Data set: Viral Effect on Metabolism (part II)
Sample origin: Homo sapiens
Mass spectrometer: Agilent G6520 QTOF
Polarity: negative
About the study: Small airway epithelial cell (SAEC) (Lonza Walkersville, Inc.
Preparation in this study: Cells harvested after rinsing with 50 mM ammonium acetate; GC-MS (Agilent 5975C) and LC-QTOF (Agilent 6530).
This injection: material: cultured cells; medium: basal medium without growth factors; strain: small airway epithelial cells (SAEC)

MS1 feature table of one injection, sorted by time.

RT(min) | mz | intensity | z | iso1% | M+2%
9.77 | 164.835 | 1.4e3 | - | - | -
9.77 | 744.972 | 1.3e3 | - | - | -
9.77 | 1164.959 | 1.3e3 | - | - | -
9.77 | 731.237 | 1.1e3 | - | - | -
9.79 | 524.297 | 3.4e3 | 1 | 32 | -
9.79 | 197.807 | 3.0e3 | - | - | -
9.79 | 848.916 | 2.1e3 | - | - | -
9.79 | 1108.998 | 1.8e3 | - | - | -
9.79 | 573.100 | 1.5e3 | - | - | -
9.80 | 152.883 | 1.9e3 | - | - | -
9.80 | 268.800 | 1.9e3 | - | - | -
9.80 | 891.140 | 1.3e3 | - | - | -
9.80 | 490.905 | 1.2e3 | - | - | -
9.80 | 457.153 | 1.2e3 | - | - | -
9.80 | 419.083 | 1.1e3 | - | - | -
9.80 | 217.082 | 1.1e3 | - | - | -
9.82 | 790.958 | 2.9e3 | 1 | 25 | -
9.82 | 1051.041 | 2.0e3 | - | - | -
9.82 | 411.970 | 1.7e3 | - | - | -
9.82 | 588.835 | 1.6e3 | - | - | -
9.82 | 416.967 | 1.3e3 | - | - | -
9.82 | 904.878 | 1.2e3 | - | - | -
9.84 | 818.209 | 3.7e3 | - | - | -
9.84 | 368.981 | 1.7e3 | - | - | -
9.84 | 889.142 | 1.6e3 | - | - | -
9.84 | 964.834 | 1.2e3 | - | - | -
9.84 | 521.153 | 1.1e3 | - | - | -
9.85 | 874.172 | 3.5e3 | - | - | -
9.85 | 186.044 | 2.5e3 | - | - | -
9.85 | 253.072 | 2.0e3 | - | - | -
9.85 | 587.072 | 1.3e3 | - | - | -
9.85 | 479.185 | 1.2e3 | - | - | -
9.85 | 112.985 | 1.1e3 | - | - | -
9.85 | 1053.040 | 1.1e3 | - | - | -
9.87 | 1049.042 | 2.8e3 | - | - | -
9.87 | 280.981 | 1.9e3 | - | - | -
9.87 | 318.038 | 1.9e3 | - | - | -
9.87 | 689.017 | 1.7e3 | - | - | -
9.87 | 1107.001 | 1.7e3 | - | - | -
9.87 | 687.020 | 1.4e3 | - | - | -
9.87 | 370.979 | 1.4e3 | - | - | -
9.87 | 792.957 | 1.3e3 | - | - | -
9.87 | 320.031 | 1.2e3 | - | - | -
9.87 | 345.088 | 1.2e3 | - | - | -
9.87 | 426.941 | 1.2e3 | - | - | -
9.87 | 949.099 | 1.1e3 | - | - | -
9.89 | 146.982 | 2.5e3 | - | - | -
9.89 | 831.184 | 2.0e3 | 1 | 32 | -
9.89 | 541.149 | 1.3e3 | - | - | -
9.89 | 365.036 | 1.2e3 | - | - | -
9.90 | 116.072 | 3.4e3 | - | - | -
9.90 | 993.082 | 2.7e3 | - | - | -
9.90 | 932.130 | 2.3e3 | - | - | -
9.90 | 322.075 | 1.6e3 | - | - | -
9.92 | 195.810 | 2.6e3 | - | - | -
9.92 | 559.125 | 2.4e3 | - | - | -
9.92 | 435.002 | 1.2e3 | - | - | -
9.92 | 618.085 | 1.2e3 | - | - | -
9.94 | 989.085 | 3.1e3 | - | - | -
9.94 | 877.164 | 3.0e3 | 1 | 32 | -
9.94 | 152.938 | 1.8e3 | - | - | -
9.94 | 1136.251 | 1.7e3 | 1 | 87 | -
9.94 | 992.086 | 1.6e3 | - | - | -
9.94 | 1192.210 | 1.1e3 | - | - | -
9.95 | 515.151 | 1.3e3 | - | - | -
9.95 | 309.082 | 1.2e3 | - | - | -
9.95 | 706.992 | 1.1e3 | - | - | -
9.97 | 819.207 | 2.2e3 | - | - | -
9.97 | 522.282 | 1.7e3 | - | - | -
9.97 | 446.073 | 1.6e3 | - | - | -
9.97 | 498.373 | 1.4e3 | - | - | -
9.97 | 436.942 | 1.2e3 | - | - | -
9.97 | 375.994 | 1.1e3 | - | - | -
9.97 | 198.892 | 1.1e3 | - | - | -
9.97 | 936.123 | 1.1e3 | - | - | -
9.99 | 432.948 | 2.5e3 | - | - | -
9.99 | 1191.209 | 2.4e3 | - | - | -
10.00 | 1193.207 | 3.1e3 | 1 | 46 | 61
10.00 | 434.945 | 2.5e3 | - | - | -
10.00 | 693.026 | 2.0e3 | - | - | -
10.00 | 199.804 | 1.7e3 | - | - | -
10.00 | 115.076 | 1.4e3 | - | - | -
10.00 | 211.067 | 1.4e3 | - | - | -
10.00 | 222.936 | 1.2e3 | - | - | -
10.02 | 695.024 | 1.8e3 | - | - | -
10.02 | 516.933 | 1.4e3 | - | - | -
10.02 | 752.984 | 1.3e3 | - | - | -
10.04 | 407.063 | 1.4e3 | - | - | -
10.05 | 635.069 | 3.5e3 | 1 | 28 | 86
10.07 | 458.975 | 2.4e3 | - | - | -
10.07 | 480.958 | 1.9e3 | - | - | -
10.07 | 518.928 | 1.4e3 | - | - | -
10.07 | 953.110 | 1.2e3 | - | - | -
10.07 | 313.018 | 1.2e3 | - | - | -
10.09 | 89.025 | 2.0e3 | - | - | -
10.09 | 459.051 | 1.9e3 | - | - | -
10.09 | 482.950 | 1.1e3 | - | - | -
10.10 | 401.019 | 2.6e3 | - | - | -
10.10 | 460.970 | 1.5e3 | - | - | -
10.10 | 483.012 | 1.5e3 | - | - | -
10.10 | 233.002 | 1.5e3 | - | - | -
10.10 | 659.112 | 1.1e3 | - | - | -
10.12 | 719.056 | 2.2e3 | - | - | -
10.12 | 895.150 | 1.9e3 | 1 | 38 | 90
10.12 | 483.018 | 1.6e3 | - | - | -
10.12 | 721.050 | 1.4e3 | - | - | -
10.14 | 399.033 | 3.3e3 | - | - | -
10.14 | 481.030 | 1.3e3 | - | - | -
10.14 | 431.106 | 1.1e3 | - | - | -
10.14 | 741.038 | 1.1e3 | - | - | -
10.15 | 255.106 | 1.7e3 | - | - | -
10.15 | 979.135 | 1.2e3 | - | - | -
10.15 | 599.094 | 1.2e3 | - | - | -
10.17 | 371.084 | 3.0e3 | - | - | -
10.17 | 683.076 | 2.7e3 | 1 | 26 | -
10.17 | 328.982 | 2.3e3 | - | - | -
10.17 | 515.145 | 1.5e3 | - | - | -
10.17 | 609.186 | 1.1e3 | - | - | -
10.17 | 706.147 | 1.1e3 | - | - | -
10.19 | 359.029 | 3.0e3 | - | - | -
10.19 | 663.084 | 2.6e3 | - | - | -
10.19 | 462.991 | 1.6e3 | - | - | -
10.19 | 705.057 | 1.6e3 | - | - | -
10.19 | 424.990 | 1.5e3 | - | - | -
10.19 | 387.032 | 1.1e3 | - | - | -
10.19 | 504.998 | 1.1e3 | - | - | -
10.20 | 921.178 | 2.4e3 | 1 | 45 | -
10.20 | 943.158 | 1.7e3 | - | - | -
10.20 | 1097.272 | 1.6e3 | 1 | 55 | -
10.20 | 965.138 | 1.3e3 | - | - | -
10.22 | 322.086 | 1.5e3 | - | - | -
10.22 | 663.366 | 1.4e3 | - | - | -
10.22 | 417.068 | 1.2e3 | - | - | -
10.24 | 433.183 | 3.4e3 | 1 | 25 | -
10.24 | 204.968 | 1.5e3 | - | - | -
10.24 | 1181.258 | 1.5e3 | - | - | -
10.24 | 945.184 | 1.3e3 | - | - | -
10.24 | 178.054 | 1.2e3 | - | - | -
10.24 | 484.097 | 1.1e3 | - | - | -
10.25 | 419.058 | 1.8e3 | - | - | -
10.25 | 581.165 | 1.8e3 | - | - | -
10.25 | 923.166 | 1.6e3 | - | - | -
10.25 | 693.269 | 1.3e3 | - | - | -
10.27 | 275.101 | 1.1e3 | - | - | -
10.29 | 195.080 | 1.5e3 | - | - | -
10.29 | 455.166 | 1.5e3 | - | - | -
10.29 | 761.250 | 1.1e3 | - | - | -
10.29 | 703.378 | 1.1e3 | - | - | -
10.29 | 269.248 | 1.1e3 | - | - | -
10.30 | 967.191 | 1.4e3 | - | - | -
10.32 | 343.073 | 2.5e3 | - | - | -
10.32 | 861.235 | 1.8e3 | - | - | -
10.32 | 424.081 | 1.7e3 | - | - | -
10.32 | 565.103 | 1.6e3 | - | - | -
10.32 | 943.173 | 1.2e3 | - | - | -
10.34 | 227.201 | 2.5e3 | - | - | -
10.34 | 365.263 | 1.3e3 | - | - | -
10.35 | 1145.279 | 3.4e3 | 1 | 46 | -
10.35 | 707.116 | 2.2e3 | - | - | -
10.35 | 602.157 | 1.9e3 | - | - | -
10.35 | 1125.298 | 1.8e3 | - | - | -
10.35 | 780.029 | 1.4e3 | - | - | -
10.35 | 687.104 | 1.4e3 | - | - | -
10.37 | 661.171 | 3.5e3 | 1 | 35 | -
10.37 | 760.252 | 3.4e3 | - | - | -
10.37 | 1020.333 | 2.7e3 | - | - | -
10.37 | 543.135 | 2.3e3 | - | - | -
10.37 | 1034.306 | 1.1e3 | 1 | 89 | -
10.37 | 285.047 | 1.1e3 | - | - | -
10.39 | 996.354 | 1.7e3 | - | - | -
10.39 | 649.192 | 1.2e3 | - | - | -
10.40 | 707.111 | 2.5e3 | - | - | -
10.40 | 171.138 | 2.4e3 | - | - | -
10.40 | 648.106 | 2.0e3 | - | - | -
10.40 | 403.094 | 1.8e3 | - | - | -
10.40 | 241.091 | 1.7e3 | - | - | -
10.40 | 908.271 | 1.6e3 | - | - | -
10.40 | 262.073 | 1.4e3 | - | - | -
10.40 | 130.045 | 1.4e3 | - | - | -
10.40 | 172.005 | 1.3e3 | - | - | -
10.40 | 587.088 | 1.1e3 | - | - | -
10.40 | 439.051 | 1.1e3 | - | - | -
10.42 | 683.152 | 2.6e3 | - | - | -
10.42 | 1124.301 | 2.2e3 | - | - | -
10.42 | 908.183 | 1.7e3 | - | - | -
10.42 | 901.170 | 1.2e3 | - | - | -
10.42 | 1189.245 | 1.1e3 | - | - | -
10.42 | 143.022 | 1.1e3 | - | - | -
10.44 | 781.232 | 3.7e3 | - | - | -
10.44 | 411.057 | 3.5e3 | - | - | -
10.44 | 580.174 | 2.8e3 | - | - | -
10.44 | 1033.306 | 2.3e3 | - | - | -
10.44 | 581.170 | 1.9e3 | - | - | -
10.44 | 479.181 | 1.6e3 | - | - | -
10.44 | 801.218 | 1.5e3 | - | - | -
10.44 | 945.201 | 1.5e3 | - | - | -
10.44 | 522.154 | 1.5e3 | - | - | -
10.44 | 619.111 | 1.4e3 | - | - | -
10.44 | 729.104 | 1.4e3 | - | - | -
10.44 | 263.020 | 1.4e3 | - | - | -
